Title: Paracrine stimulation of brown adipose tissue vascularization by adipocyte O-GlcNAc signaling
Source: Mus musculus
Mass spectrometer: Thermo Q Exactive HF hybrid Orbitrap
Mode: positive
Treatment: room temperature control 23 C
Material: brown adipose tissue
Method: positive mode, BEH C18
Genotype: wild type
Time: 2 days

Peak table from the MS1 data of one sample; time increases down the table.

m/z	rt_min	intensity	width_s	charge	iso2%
167.0341	4.38	8.5e5	10	1	-
388.2541	4.38	3.5e5	3	-	-
116.9861	4.39	1.5e6	6	-	-
165.0888	4.39	6.5e5	3	-	-
143.1069	4.39	5.2e5	3	-	-
332.5895	4.40	6.1e5	13	2	-
219.1130	4.40	4.2e5	3	-	-
202.0866	4.40	3.3e5	3	-	-
245.1286	4.41	1.1e6	3	1	-
262.1187	4.41	6.1e5	3	1	-
254.1587	4.41	4.6e5	3	-	-
245.1861	4.41	3.2e5	3	-	-
73.0649	4.42	2.9e6	3	-	-
194.1179	4.44	3.8e5	17	-	-
497.2108	4.44	3.5e5	3	2	-
84.9598	4.45	3.0e6	16	-	-
143.9592	4.45	1.9e6	4	-	-
116.9861	4.46	1.6e6	2	-	-
141.9588	4.49	4.7e6	7	-	-
132.9584	4.49	2.3e6	4	-	-
149.9612	4.49	2.3e6	2	-	-
141.0888	4.49	3.8e5	3	-	-
118.0864	4.50	3.1e6	7	-	-
73.0649	4.51	3.3e6	14	-	-
84.9598	4.51	3.1e6	5	-	-
183.0655	4.51	3.9e5	3	-	-
165.0548	4.51	3.0e5	4	-	-
116.9861	4.56	1.8e6	6	-	-
118.0864	4.57	3.0e6	7	-	-
125.9864	4.57	3.8e5	28	-	-
141.9588	4.58	4.3e6	4	-	-
161.9698	4.58	1.0e6	49	-	-
125.0391	4.58	8.3e5	230	-	-
432.2804	4.59	3.3e5	3	-	-
160.1334	4.63	4.7e5	4	-	-
116.9860	4.65	1.9e6	8	-	-
181.9874	4.66	2.1e6	16	-	-
134.9966	4.66	5.0e5	88	-	-
196.0031	4.66	4.8e5	218	-	-
198.1280	4.66	4.6e5	4	1	-
132.9584	4.67	2.3e6	4	-	-
211.1443	4.67	3.7e5	7	1	-
84.9598	4.69	3.1e6	6	-	-
149.9612	4.69	2.1e6	11	-	-
141.9588	4.70	4.5e6	5	-	-
217.1072	4.70	3.0e6	2	1	-
239.0891	4.70	2.2e6	2	1	-
234.1337	4.70	5.3e5	2	-	-
262.1649	4.70	3.1e5	3	-	-
173.0810	4.70	3.0e5	3	-	-
170.1177	4.72	1.4e6	5	1	-
188.1284	4.72	6.0e5	5	1	-
210.1103	4.72	5.5e5	5	1	-
141.9588	4.73	4.5e6	15	-	-
143.9592	4.73	2.0e6	29	-	-
87.0806	4.75	2.6e6	24	-	-
172.1334	4.76	5.0e6	6	1	-
194.1155	4.76	2.3e6	7	1	-
116.9860	4.76	2.0e6	5	-	-
109.1013	4.76	1.2e6	6	1	-
155.1068	4.76	6.9e5	7	1	-
226.1415	4.77	1.1e6	7	1	-
217.1912	4.77	3.8e5	7	1	-
84.9599	4.80	3.2e6	4	-	-
143.1069	4.81	3.1e5	4	-	-
84.9598	4.82	3.3e6	10	-	-
73.0649	4.82	3.2e6	5	-	-
134.9966	4.82	4.7e5	5	-	-
118.0864	4.83	3.0e6	12	-	-
183.0630	4.83	5.3e5	4	-	-
125.9864	4.83	4.0e5	11	-	-
129.0548	4.83	3.7e5	4	-	-
101.0599	4.83	3.1e5	4	-	-
471.2816	4.86	2.3e6	4	1	3
73.0649	4.87	3.1e6	7	-	-
149.9612	4.87	2.0e6	5	-	-
132.9584	4.88	2.5e6	5	-	-
104.9635	4.88	1.3e6	243	-	-
111.1170	4.91	4.4e5	4	-	-
262.0744	4.93	1.5e6	3	1	-
284.0563	4.93	6.1e5	3	-	-
84.9598	4.94	3.4e6	7	-	-
141.9588	4.95	4.3e6	2	-	-
73.0649	4.95	3.2e6	6	-	-
73.0649	5.03	3.2e6	4	-	-
87.0806	5.03	2.5e6	17	-	-
168.0081	5.03	1.2e6	243	-	-
141.9588	5.04	4.5e6	5	-	-
84.9598	5.04	3.5e6	4	-	-
149.9612	5.04	1.8e6	10	-	-
184.1335	5.05	5.0e5	4	1	-
125.9864	5.05	4.0e5	13	-	-
206.1154	5.05	3.1e5	4	-	-
109.1014	5.06	5.4e5	4	1	-
174.1127	5.07	9.3e5	3	1	-
186.1127	5.09	6.2e5	3	1	-
186.1491	5.10	1.3e6	3	1	-
208.1310	5.10	5.9e5	3	-	-
91.0391	5.11	1.6e6	76	-	-
132.9584	5.13	2.6e6	10	-	-
143.9592	5.13	1.9e6	10	-	-
73.0649	5.14	3.4e6	5	-	-
118.0864	5.14	3.1e6	10	-	-
116.9861	5.14	2.3e6	23	1	-
134.9966	5.14	5.4e5	19	-	-
204.1233	5.14	3.1e5	3	-	-
575.9419	5.17	2.9e5	4	3	-
143.9592	5.18	1.8e6	2	-	-
179.1230	5.18	9.8e5	5	1	-
165.1073	5.19	9.3e5	5	1	-
143.9592	5.21	1.8e6	4	-	-
131.0857	5.22	3.7e5	3	-	-
160.0759	5.22	3.4e5	5	1	-
84.9598	5.23	3.5e6	4	-	-
174.0916	5.23	3.9e5	5	1	-
118.0864	5.24	3.0e6	15	-	-
87.0806	5.24	2.3e6	3	-	-
132.9584	5.29	2.6e6	3	-	-
143.9592	5.29	1.7e6	2	-	-
91.0391	5.30	1.5e6	6	-	-
109.1013	5.34	4.9e6	2	-	-
172.9772	5.34	1.4e6	55	-	-
127.1119	5.35	4.6e6	2	-	-
141.9588	5.36	4.5e6	6	-	-
116.9860	5.36	2.5e6	11	-	-
119.9870	5.36	5.3e5	225	-	-
102.9478	5.36	3.2e5	242	-	-
73.0649	5.37	3.7e6	6	-	-
245.0471	5.37	3.1e6	3	1	60
132.9584	5.37	3.0e6	8	-	-
87.0806	5.37	2.6e6	8	-	-
276.0654	5.37	2.2e6	3	1	-
143.9592	5.37	2.0e6	7	-	-
91.0391	5.37	1.7e6	34	-	-
244.0393	5.37	1.3e6	3	-	-
149.9976	5.37	1.1e6	196	-	-
249.0429	5.37	6.7e5	3	1	19
342.1486	5.37	6.6e5	3	-	-
213.0974	5.37	5.9e5	3	-	-
262.0498	5.37	5.8e5	3	-	-
244.0502	5.37	5.5e5	3	-	-
247.0853	5.37	4.6e5	3	-	-
194.1178	5.37	4.1e5	155	-	-
183.0784	5.37	3.5e5	3	-	-
81.0700	5.37	3.4e5	3	-	-
262.0862	5.37	3.1e5	3	-	-
229.0748	5.38	3.3e6	3	1	-
311.2191	5.38	1.9e6	3	1	-
151.1306	5.38	1.8e6	3	1	-
107.0857	5.38	5.3e5	3	-	-
86.9529	5.38	3.7e5	207	-	-
190.1804	5.38	3.2e5	3	-	-
295.2454	5.38	3.1e5	2	-	-
84.9598	5.40	3.9e6	10	-	-
149.9612	5.40	1.5e6	5	-	-
125.9864	5.42	3.9e5	17	-	-
73.0649	5.43	3.7e6	4	-	-
155.1069	5.43	3.9e5	4	-	-
229.1412	5.45	4.2e6	6	-	-
118.0864	5.45	2.9e6	2	-	-
131.1069	5.46	3.9e5	18	-	-
229.1412	5.48	4.8e6	18	-	-
141.9588	5.48	4.1e6	5	-	-
84.9598	5.48	4.0e6	6	-	-
149.9612	5.48	1.5e6	7	-	-
252.2170	5.48	4.9e5	17	1	-
186.1491	5.51	5.4e5	4	1	-
87.0806	5.52	2.3e6	6	-	-
134.9966	5.52	6.0e5	26	-	-
119.0493	5.53	5.3e5	4	-	-
121.0650	5.53	4.5e5	5	-	-
201.0889	5.53	3.6e5	4	-	-
73.0649	5.54	3.5e6	2	-	-
132.9584	5.54	2.8e6	6	-	-
143.9592	5.55	1.8e6	12	-	-
116.9861	5.56	2.7e6	15	-	-
125.0963	5.56	5.9e5	4	-	-
73.0649	5.57	3.5e6	4	-	-
224.1283	5.57	3.4e5	14	-	-
185.1151	5.58	8.9e5	7	1	-
163.1331	5.59	5.6e5	7	1	-
87.0806	5.60	2.3e6	4	-	-
188.1648	5.60	4.2e5	3	-	-
73.0649	5.61	3.4e6	4	-	-
132.9584	5.61	2.8e6	4	-	-
163.0607	5.62	1.7e6	2	-	-
84.9598	5.63	3.9e6	4	-	-
197.1151	5.63	8.9e5	4	1	-
220.1368	5.63	4.8e5	3	-	-
125.9864	5.64	4.3e5	10	-	-
132.9584	5.65	2.8e6	3	-	-
243.0877	5.66	4.2e6	3	1	-
265.0696	5.66	1.3e6	3	1	-
118.0864	5.67	2.9e6	33	-	-
262.2377	5.67	5.4e5	4	-	-
103.0755	5.68	2.0e6	121	-	-
224.2011	5.68	3.1e5	4	-	-
174.1855	5.68	3.0e5	3	-	-
73.0649	5.69	3.5e6	5	-	-
171.1494	5.69	1.3e6	5	1	-
134.9966	5.69	6.1e5	7	-	-
181.0713	5.71	2.4e6	11	1	7
189.0376	5.71	2.1e6	11	1	6
143.9592	5.71	1.9e6	7	-	-
149.0451	5.71	1.0e6	11	-	-
167.0556	5.71	3.7e5	10	-	-
195.0870	5.72	6.8e5	10	1	7
125.9864	5.72	4.0e5	9	-	-
251.0079	5.72	3.9e5	11	-	-
184.0822	5.72	3.7e5	10	-	-
203.0532	5.72	3.1e5	12	-	-
401.3154	5.73	7.9e5	3	1	-
266.9802	5.73	3.1e5	11	-	-
164.0602	5.74	8.5e5	11	1	-
201.1124	5.75	2.7e6	3	1	-
223.0942	5.75	2.4e6	3	1	-
198.1491	5.75	1.3e6	4	1	-
218.1389	5.75	1.2e6	3	1	-
220.1310	5.75	7.1e5	4	1	-
211.0943	5.75	5.0e5	3	-	-
224.1283	5.75	3.0e5	99	-	-
84.9598	5.76	4.2e6	12	-	-
513.5183	5.76	3.6e5	4	-	-
513.2676	5.76	2.9e5	4	2	-
132.9584	5.79	2.9e6	12	-	-
200.1648	5.79	8.5e5	3	-	-
222.1466	5.79	3.5e5	4	-	-
134.9966	5.81	7.7e5	11	-	-
163.0392	5.83	2.1e6	3	1	-
217.0473	5.83	9.1e5	3	-	-
195.0654	5.83	3.5e5	3	-	-
73.0649	5.85	3.5e6	4	-	-
143.9592	5.85	1.8e6	8	-	-
163.0755	5.86	3.3e6	3	1	-
185.0575	5.86	8.6e5	3	-	-
169.1201	5.86	8.1e5	4	1	-
145.0650	5.86	5.5e5	3	-	-
84.9598	5.89	4.1e6	4	-	-
226.2167	5.89	4.5e5	3	-	-
143.9592	5.94	1.7e6	6	-	-
87.0806	5.95	2.5e6	24	-	-
91.0391	5.95	1.7e6	8	-	-
134.9966	5.95	7.6e5	8	-	-
182.0238	5.95	3.1e5	163	-	-
132.9584	5.96	2.9e6	6	-	-
84.9598	5.97	4.4e6	6	-	-
73.0649	5.97	3.6e6	6	-	-
141.9588	5.98	4.0e6	8	-	-
143.9592	5.99	1.7e6	3	-	-
172.1334	5.99	7.1e5	9	1	-
240.1571	5.99	6.2e5	5	1	-
73.0649	6.00	3.5e6	2	-	-
186.1491	6.00	5.1e5	6	1	-
125.9864	6.00	3.9e5	8	-	-
132.9584	6.01	2.9e6	3	-	-
150.9690	6.01	1.1e6	243	-	-
87.0805	6.04	2.4e6	4	-	-
73.0649	6.06	3.5e6	5	-	-
132.9584	6.06	2.9e6	4	-	-
175.0756	6.06	5.7e5	3	1	-
131.0857	6.06	3.5e5	4	-	-
118.0864	6.07	2.9e6	11	-	-
143.9592	6.07	1.8e6	4	-	-
125.9864	6.08	4.2e5	7	-	-
198.1491	6.09	5.8e5	3	-	-
236.1677	6.11	8.3e5	5	1	-
134.9966	6.11	7.0e5	3	-	-
84.9598	6.12	4.4e6	3	-	-
141.9588	6.12	4.0e6	7	-	-
73.0649	6.12	3.6e6	6	-	-
161.0938	6.13	1.7e6	3	1	-
143.9591	6.14	1.8e6	5	-	-
415.2945	6.14	3.3e5	2	-	-
132.9584	6.15	3.0e6	5	-	-
200.1648	6.15	1.5e6	4	1	-
222.1466	6.15	5.0e5	4	1	-
254.1726	6.15	3.6e5	4	-	-
134.9966	6.17	7.9e5	11	-	-
229.1411	6.18	2.1e6	11	-	-
125.9864	6.18	4.0e5	6	-	-
167.1432	6.19	3.0e5	4	-	-
202.1804	6.23	5.8e5	3	1	-
118.0864	6.27	2.8e6	21	-	-
167.1432	6.27	4.1e5	3	-	-
207.1358	6.27	3.9e5	3	-	-
185.1538	6.27	3.6e5	3	-	-
209.1174	6.27	3.5e5	3	-	-
331.2167	6.28	6.9e5	5	1	-
415.2947	6.28	6.2e5	3	1	-
225.0430	6.28	4.1e5	12	-	-
84.9598	6.32	4.9e6	6	-	-
119.0856	6.32	3.7e6	2	1	-
219.1744	6.32	3.1e6	3	1	-
132.9584	6.32	3.0e6	13	-	-
87.0805	6.32	2.4e6	11	-	-
229.1411	6.32	2.2e6	11	-	-
143.9592	6.32	1.8e6	23	-	-
155.1068	6.33	5.7e5	4	1	-
125.9864	6.33	4.4e5	10	-	-
141.9588	6.35	3.8e6	11	-	-
73.0649	6.35	3.7e6	11	-	-
91.0391	6.35	1.7e6	22	-	-
212.1646	6.36	8.7e5	6	-	-
134.9966	6.36	7.2e5	5	-	-
234.1465	6.36	5.0e5	4	-	-
214.1803	6.39	1.3e6	2	1	-
236.1622	6.39	6.1e5	2	-	-
179.1068	6.40	4.5e5	4	-	-
215.1279	6.40	4.0e5	3	-	-
237.1097	6.40	3.7e5	3	-	-
73.0649	6.41	3.6e6	3	-	-
84.9598	6.44	4.8e6	2	-	-
234.0584	6.44	1.8e6	5	1	4
256.0403	6.44	1.7e6	5	1	4
93.0574	6.44	1.1e6	5	1	-
251.0849	6.44	3.9e5	5	1	-
132.9584	6.45	3.1e6	7	-	-
229.1411	6.45	2.2e6	5	-	-
231.0993	6.45	1.3e6	4	1	-
218.1753	6.45	3.3e5	3	-	-
209.1175	6.46	2.7e6	4	1	-
134.9966	6.46	7.5e5	6	-	-
135.0806	6.46	7.2e5	5	1	-
141.9588	6.47	3.8e6	10	-	-
117.0911	6.47	1.1e6	41	1	-
278.0631	6.47	5.5e5	5	1	-
293.1607	6.48	5.3e5	4	1	-
175.1151	6.48	3.2e5	5	-	-
87.0806	6.49	2.5e6	10	-	-
143.1432	6.49	9.6e5	3	1	-
167.1620	6.49	5.9e5	3	-	-
125.9864	6.49	4.0e5	4	-	-
229.1411	6.50	2.3e6	5	-	-
88.9685	6.51	4.2e5	253	-	-
161.0123	6.54	1.3e6	70	-	-
125.9864	6.54	4.2e5	3	-	-
181.0860	6.54	3.3e5	3	-	-
106.9639	6.57	5.3e5	182	-	-
154.9648	6.58	3.1e5	223	-	-
125.9864	6.59	4.4e5	5	-	-
152.9694	6.60	7.2e5	232	-	-
159.1170	6.61	4.0e5	4	-	-
225.1098	6.62	5.6e5	4	1	-
177.0912	6.62	5.0e5	3	1	-
203.1280	6.62	4.1e5	4	-	-
166.9851	6.63	8.7e5	179	-	-
134.9966	6.63	8.5e5	8	-	-
163.0755	6.63	4.7e5	4	-	-
261.1097	6.63	3.6e5	3	-	-
164.9846	6.64	6.9e5	148	-	-
132.9584	6.65	3.0e6	8	-	-
91.0391	6.65	1.7e6	8	-	-
212.1647	6.65	5.9e5	3	-	-
143.9592	6.66	1.7e6	8	-	-
150.1127	6.66	1.5e6	92	-	-
230.1752	6.66	4.7e5	3	1	-
168.9805	6.67	3.5e5	165	-	-
134.9966	6.69	8.7e5	5	-	-
241.1410	6.69	4.1e5	4	-	-
214.1803	6.72	2.6e6	4	1	-
236.1621	6.72	8.2e5	4	1	-
268.1882	6.72	7.7e5	4	1	-
399.1776	6.72	3.5e5	4	1	-
377.1957	6.72	3.1e5	4	1	-
163.9767	6.73	4.7e6	3	-	-
209.1174	6.73	6.8e5	4	1	-
163.0755	6.74	3.3e6	4	1	-
144.1384	6.75	1.1e6	4	1	-
118.9791	6.75	1.0e6	163	-	-
125.9864	6.75	4.6e5	6	-	-
135.0805	6.76	4.7e6	2	1	-
116.9860	6.76	3.9e6	9	-	-
149.0963	6.76	2.7e6	3	1	-
134.9588	6.76	1.2e6	206	-	-
337.1980	6.76	1.1e6	3	1	-
73.0649	6.77	3.6e6	6	-	-
143.9591	6.77	1.8e6	9	-	-
136.9543	6.77	4.7e5	175	-	-
191.1068	6.77	4.3e5	3	-	-
132.9584	6.78	3.0e6	6	-	-
131.9615	6.78	1.4e6	114	-	-
216.1959	6.78	1.3e6	3	1	-
107.0856	6.78	1.1e6	6	1	-
238.1777	6.78	5.9e5	3	-	-
248.1678	6.78	5.0e5	3	-	-
91.0543	6.78	3.0e5	6	-	-
134.9966	6.79	8.3e5	4	-	-
290.2688	6.79	5.4e5	3	1	-
239.1279	6.83	2.5e6	4	1	-
284.1855	6.83	4.2e5	3	1	-
229.1201	6.83	3.4e5	2	-	-
171.1170	6.83	3.2e5	2	-	-
257.2224	6.85	3.2e5	3	-	-
125.9864	6.86	4.6e5	8	-	-
202.2168	6.87	5.9e5	3	-	-
127.0347	6.89	5.8e5	287	-	-
163.9768	6.90	3.9e6	11	-	-
134.9966	6.90	8.7e5	10	-	-
262.2376	6.90	3.1e5	3	-	-
141.9588	6.91	3.7e6	10	-	-
